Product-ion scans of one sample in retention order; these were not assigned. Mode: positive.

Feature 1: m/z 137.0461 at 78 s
(137.046, 100); (81.070, 4)

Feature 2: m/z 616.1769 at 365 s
(616.176, 100); (557.163, 44); (498.150, 28); (497.141, 15); (483.125, 5); (482.120, 2); (468.102, 1); (543.152, 1); (556.167, 1); (469.110, 1); (496.145, 1); (471.131, 1); (548.049, 1); (470.122, 1)

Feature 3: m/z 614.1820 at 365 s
(614.181, 100); (555.168, 47); (496.153, 28); (495.147, 17); (481.132, 8); (466.108, 2); (199.149, 2); (327.049, 2); (601.862, 2); (371.341, 2); (114.935, 1); (124.917, 1)

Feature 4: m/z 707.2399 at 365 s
(616.176, 100); (557.163, 34); (498.149, 19); (497.143, 8); (184.073, 6); (483.129, 4); (607.419, 3); (595.540, 3); (176.826, 2); (88.937, 2); (66.990, 2)

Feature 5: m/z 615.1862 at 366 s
(615.183, 100); (557.163, 87); (498.150, 47); (497.148, 46); (556.172, 41); (496.153, 30); (555.168, 29); (483.124, 10); (495.149, 9); (482.130, 5); (110.040, 4); (416.364, 4); (191.789, 4)

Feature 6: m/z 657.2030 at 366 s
(616.176, 100); (557.163, 44); (498.149, 25); (497.142, 13); (483.128, 6); (545.659, 1); (474.082, 1); (392.386, 1); (655.661, 1); (365.228, 1); (111.010, 1)

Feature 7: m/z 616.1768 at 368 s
(616.176, 100); (557.163, 39); (498.150, 24); (497.141, 13); (483.127, 4); (482.118, 1); (254.084, 1)

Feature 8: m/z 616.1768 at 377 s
(616.178, 100); (557.164, 45); (498.148, 28); (557.083, 9); (459.496, 7); (138.167, 7); (80.044, 6)

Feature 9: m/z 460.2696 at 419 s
(119.086, 100); (135.080, 24); (107.086, 17); (69.034, 8)

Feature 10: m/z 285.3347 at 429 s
(285.334, 100); (60.081, 20); (261.897, 16); (99.044, 10); (210.885, 9); (262.892, 8); (233.900, 7); (57.070, 6); (57.935, 6); (52.912, 5)

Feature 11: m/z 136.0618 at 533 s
(136.062, 100); (91.054, 6)

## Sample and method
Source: Homo sapiens
Acquired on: Q Exactive
Sample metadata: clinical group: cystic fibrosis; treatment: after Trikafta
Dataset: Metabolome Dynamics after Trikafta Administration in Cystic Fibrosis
